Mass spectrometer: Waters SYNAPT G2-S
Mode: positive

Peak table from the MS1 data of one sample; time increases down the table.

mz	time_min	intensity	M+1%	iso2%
115.087	8.92	1.4e3	-	-
487.162	8.92	1.3e3	26	16
156.076	8.92	1.2e3	-	-
248.112	8.92	1.1e3	-	-
225.123	8.92	8.5e2	-	-
505.175	8.92	7.2e2	24	-
761.209	8.92	6.7e2	65	27
573.193	8.92	5.3e2	-	-
496.127	8.92	4.9e2	-	-
258.108	8.92	4.5e2	-	-
238.155	8.92	4.4e2	-	-
343.122	8.94	2.2e3	-	-
158.092	8.94	1.8e3	-	-
289.150	8.94	1.1e3	-	-
278.123	8.94	8.3e2	-	-
259.140	8.94	6.6e2	-	-
375.221	8.94	6.0e2	-	-
686.188	8.94	5.2e2	-	-
145.050	8.95	2.2e3	-	-
260.086	8.95	1.9e3	-	-
522.201	8.95	1.5e3	-	-
256.092	8.95	8.8e2	-	-
568.147	8.95	6.4e2	-	-
829.368	8.95	4.7e2	-	-
610.276	8.95	4.5e2	-	-
260.075	8.95	4.5e2	-	-
810.369	8.95	4.5e2	-	-
114.066	8.97	1.7e3	-	-
374.127	8.97	1.0e3	-	-
127.039	8.97	9.2e2	-	-
278.086	8.97	8.5e2	-	-
225.086	8.97	7.4e2	-	-
515.139	8.97	6.5e2	-	-
146.045	8.97	6.3e2	-	-
321.081	8.97	6.2e2	-	-
354.138	8.97	5.6e2	-	-
600.206	8.97	4.9e2	-	-
363.162	8.97	4.8e2	-	-
206.064	8.97	4.4e2	-	-
284.085	8.99	5.9e2	-	-
206.045	8.99	5.1e2	-	-
250.017	9.00	5.8e2	-	-
190.047	9.00	5.5e2	-	-
272.109	9.00	5.5e2	-	-
133.028	9.02	2.4e3	-	-
765.989	9.02	1.1e3	50	17
230.994	9.02	1.0e3	-	-
712.949	9.02	9.2e2	-	-
575.975	9.02	8.8e2	-	-
460.981	9.02	8.4e2	-	-
823.486	9.02	7.2e2	-	-
365.010	9.02	6.9e2	-	-
650.996	9.02	6.2e2	-	-
711.988	9.02	6.1e2	-	-
613.927	9.02	6.0e2	-	-
536.004	9.02	5.7e2	34	-
651.996	9.02	5.6e2	-	-
672.592	9.02	5.3e2	64	-
826.462	9.02	4.9e2	-	-
710.469	9.02	4.4e2	-	-
730.088	9.04	7.7e2	43	-
593.499	9.04	7.3e2	28	-
728.922	9.04	6.8e2	-	-
787.584	9.04	4.9e2	75	-
652.973	9.04	4.6e2	-	-
827.943	9.04	4.5e2	-	-
767.967	9.04	4.5e2	-	-
690.969	9.06	7.3e2	-	-
345.987	9.06	5.3e2	-	-
843.919	9.06	4.6e2	-	-
260.087	9.07	6.8e2	-	-
719.452	9.07	4.4e2	-	-
259.128	9.09	8.2e2	-	-
277.138	9.09	5.3e2	-	-
482.962	9.09	4.5e2	-	-
295.149	9.11	2.2e3	-	-
120.011	9.12	8.0e2	-	-
209.058	9.12	5.8e2	-	-
173.021	9.17	8.7e2	-	-
284.330	9.19	1.0e3	19	-
334.142	9.19	7.0e2	-	-
363.165	9.19	4.9e2	-	-
130.050	9.20	1.8e3	-	-
638.292	9.20	4.3e2	-	-
221.076	9.22	2.0e3	-	-
203.066	9.22	1.8e3	8	-
335.072	9.22	1.1e3	-	-
175.071	9.22	1.0e3	-	-
106.050	9.22	9.5e2	-	-
262.103	9.22	7.5e2	-	-
192.050	9.22	6.6e2	-	-
810.381	9.22	5.3e2	55	-
243.058	9.22	5.1e2	-	-
186.039	9.22	4.5e2	-	-
298.096	9.26	1.6e3	-	-
230.077	9.26	6.1e2	-	-
328.123	9.26	5.0e2	-	-
233.149	9.26	4.8e2	-	-
280.187	9.27	9.2e2	-	-
289.150	9.27	7.5e2	-	-
337.171	9.29	7.6e2	-	-
638.300	9.29	6.3e2	-	-
545.110	9.29	5.8e2	-	-
206.044	9.29	5.0e2	-	-
293.171	9.29	4.7e2	-	-
365.104	9.29	4.4e2	-	-
260.087	9.31	1.9e3	-	-
255.133	9.31	1.8e3	20	-
279.154	9.31	9.8e2	-	-
136.062	9.31	9.3e2	-	-
293.167	9.31	6.8e2	-	-
206.045	9.31	6.7e2	-	-
231.062	9.31	6.0e2	-	-
114.067	9.31	5.8e2	-	-
364.062	9.32	1.6e3	-	-
332.145	9.32	1.1e3	-	-
283.128	9.32	7.7e2	-	-
242.076	9.32	5.1e2	-	-
533.220	9.32	4.9e2	-	-
426.062	9.32	4.9e2	-	-
198.076	9.32	4.4e2	-	-
279.685	9.34	2.3e3	10	-
245.057	9.34	5.8e2	-	-
358.134	9.34	4.6e2	-	-
189.087	9.34	4.4e2	-	-
315.129	9.34	4.4e2	-	-
412.122	9.36	2.3e3	15	-
426.138	9.36	1.7e3	-	-
315.083	9.36	7.4e2	-	-
487.160	9.36	5.8e2	-	-
408.161	9.36	4.6e2	-	-
388.393	9.36	4.6e2	-	-
287.134	9.38	2.4e3	-	-
247.105	9.38	1.0e3	-	-
112.050	9.38	9.6e2	-	-
310.171	9.38	6.9e2	-	-
263.079	9.38	6.0e2	-	-
295.092	9.38	4.8e2	-	-
573.191	9.38	4.7e2	-	-
745.267	9.38	4.3e2	-	-
268.164	9.39	1.6e3	-	-
347.156	9.39	1.2e3	-	-
319.124	9.39	1.2e3	-	-
275.160	9.39	1.2e3	-	-
401.119	9.39	9.1e2	-	-
659.232	9.39	4.7e2	-	-
611.183	9.39	4.3e2	-	-
248.087	9.41	7.1e2	-	-
301.114	9.41	7.1e2	-	-
124.025	9.41	4.3e2	-	-
170.081	9.44	9.4e2	-	-
321.076	9.44	6.7e2	-	-
287.967	9.44	5.5e2	-	-
673.277	9.44	5.4e2	-	-
761.217	9.46	1.1e3	29	-
416.859	9.46	8.9e2	-	-
287.965	9.46	5.8e2	-	-
832.238	9.47	2.1e3	-	-
834.237	9.47	1.5e3	-	-
280.963	9.47	1.2e3	-	-
250.094	9.47	6.8e2	-	-
158.951	9.47	6.3e2	-	-
182.988	9.47	6.1e2	-	-
762.218	9.47	5.4e2	-	-
336.894	9.47	4.7e2	-	-
208.170	9.47	4.6e2	-	-
380.095	9.49	7.2e2	-	-
304.161	9.49	6.4e2	-	-
361.207	9.49	6.2e2	-	-
540.168	9.49	5.4e2	-	-
210.112	9.51	2.1e3	-	-
410.164	9.51	1.6e3	25	-
138.055	9.51	1.1e3	-	-
331.147	9.51	7.8e2	21	-
241.115	9.51	5.6e2	-	-
449.200	9.51	5.1e2	-	-
347.121	9.51	5.0e2	-	-
301.083	9.51	4.5e2	-	-
273.143	9.52	1.5e3	-	-
156.066	9.52	1.1e3	-	-
253.154	9.52	8.7e2	-	-
248.112	9.52	5.8e2	-	-
213.123	9.52	5.7e2	-	-
290.144	9.52	5.2e2	-	-
273.118	9.54	7.1e2	-	-
385.146	9.54	6.6e2	-	-
401.118	9.54	5.1e2	-	-
236.148	9.54	4.5e2	-	-
576.758	9.54	4.4e2	-	-
303.064	9.56	1.0e3	-	-
200.037	9.56	8.6e2	-	-
315.082	9.56	8.2e2	-	-
257.059	9.56	7.2e2	-	-
285.052	9.56	5.8e2	-	-
204.087	9.56	5.5e2	-	-
249.144	9.58	1.9e3	-	-
152.056	9.58	1.3e3	-	-
142.050	9.58	8.7e2	-	-
458.128	9.58	7.7e2	31	-
189.134	9.58	7.7e2	-	-
